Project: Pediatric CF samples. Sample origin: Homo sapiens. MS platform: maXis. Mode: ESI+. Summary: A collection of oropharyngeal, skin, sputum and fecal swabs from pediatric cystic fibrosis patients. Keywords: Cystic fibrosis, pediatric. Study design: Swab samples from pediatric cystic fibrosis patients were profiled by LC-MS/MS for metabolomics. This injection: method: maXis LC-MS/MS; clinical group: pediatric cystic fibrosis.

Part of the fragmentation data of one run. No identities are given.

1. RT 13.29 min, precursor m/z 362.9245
m_z <- c(90.971, 105.028, 106.012, 106.036, 107.034, 118.081, 158.969, 163.072, 164.075, 305.133, 320.072, 320.201, 322.172, 322.338)
rel_int <- c(73, 999, 67, 70, 77, 64, 60, 493, 117, 69, 63, 76, 55, 68)

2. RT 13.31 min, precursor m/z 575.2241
m_z <- c(80.048, 232.903, 233.077, 234.078, 261.107, 262.110, 327.930, 337.104, 338.102, 365.088, 365.134, 365.190, 366.133, 397.244)
rel_int <- c(27, 44, 48, 41, 480, 52, 25, 999, 164, 42, 715, 37, 193, 31)

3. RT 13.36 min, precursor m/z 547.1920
m_z <- c(195.875, 231.174, 233.077, 252.868, 263.909, 274.890, 293.162, 337.103, 337.185, 337.901, 338.109, 339.106, 363.114, 384.096)
rel_int <- c(15, 16, 156, 13, 19, 12, 21, 999, 12, 12, 116, 22, 16, 13)

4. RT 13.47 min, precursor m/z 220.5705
m_z <- c(105.028, 108.981, 135.081, 153.008, 162.990, 165.992, 179.000, 190.987, 193.987, 196.070, 197.017, 200.989, 207.054, 215.020)
rel_int <- c(376, 106, 99, 147, 98, 149, 123, 153, 98, 107, 104, 91, 93, 999)

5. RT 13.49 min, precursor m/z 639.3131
m_z <- c(88.948, 159.096, 186.108, 313.960, 325.195, 326.202, 337.100, 338.101, 339.099, 356.215, 408.030, 415.811, 472.840, 586.265)
rel_int <- c(43, 35, 52, 37, 999, 188, 793, 121, 49, 39, 38, 42, 40, 61)

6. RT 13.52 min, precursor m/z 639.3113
m_z <- c(154.999, 250.925, 257.006, 263.080, 267.052, 324.875, 325.197, 326.204, 337.102, 338.106, 427.117, 454.832, 502.678, 560.670)
rel_int <- c(41, 41, 43, 43, 44, 57, 999, 101, 679, 200, 42, 46, 52, 50)

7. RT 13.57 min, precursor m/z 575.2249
m_z <- c(133.082, 149.059, 195.047, 261.109, 284.924, 337.102, 338.108, 365.132, 366.135, 373.879, 381.095, 399.105, 427.125, 495.715)
rel_int <- c(65, 55, 65, 282, 53, 999, 231, 428, 262, 58, 58, 70, 54, 56)

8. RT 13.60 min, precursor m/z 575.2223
m_z <- c(136.071, 150.110, 261.106, 262.114, 280.846, 337.104, 338.111, 355.188, 365.134, 366.139, 419.752, 427.784, 465.462, 497.964)
rel_int <- c(59, 54, 671, 159, 57, 999, 168, 60, 692, 238, 57, 56, 47, 52)

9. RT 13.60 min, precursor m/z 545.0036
m_z <- c(149.054, 150.062, 197.008, 215.019, 233.076, 265.013, 337.102, 338.105, 349.027, 371.077, 391.745, 399.074, 401.073, 428.995)
rel_int <- c(110, 39, 45, 40, 142, 45, 999, 91, 42, 84, 37, 90, 42, 41)

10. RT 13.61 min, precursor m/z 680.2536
m_z <- c(243.097, 337.103, 338.107, 339.110, 365.134, 366.138, 367.141, 602.182)
rel_int <- c(11, 570, 88, 19, 999, 206, 24, 13)

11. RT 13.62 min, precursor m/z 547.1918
m_z <- c(131.973, 149.053, 200.991, 215.016, 233.080, 337.103, 338.104, 339.117, 399.068, 417.086, 419.099, 422.460, 433.935, 526.980)
rel_int <- c(27, 27, 28, 42, 81, 999, 254, 42, 26, 69, 25, 22, 24, 30)

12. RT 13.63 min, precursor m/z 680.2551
m_z <- c(337.103, 338.104, 339.109, 365.134, 366.138, 367.143)
rel_int <- c(483, 78, 24, 999, 193, 22)

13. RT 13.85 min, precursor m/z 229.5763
m_z <- c(105.029, 105.082, 106.036, 112.074, 130.971, 131.968, 149.056, 150.059, 190.958, 212.978, 215.018, 216.018, 216.978, 226.954)
rel_int <- c(999, 94, 177, 92, 160, 95, 485, 139, 133, 98, 177, 133, 93, 94)

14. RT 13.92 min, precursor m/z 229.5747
m_z <- c(105.029, 106.031, 106.054, 109.061, 149.056, 149.985, 150.058, 151.000, 160.989, 164.977, 197.005, 202.015, 209.873, 214.952)
rel_int <- c(999, 84, 68, 71, 574, 84, 197, 78, 137, 94, 120, 73, 78, 75)
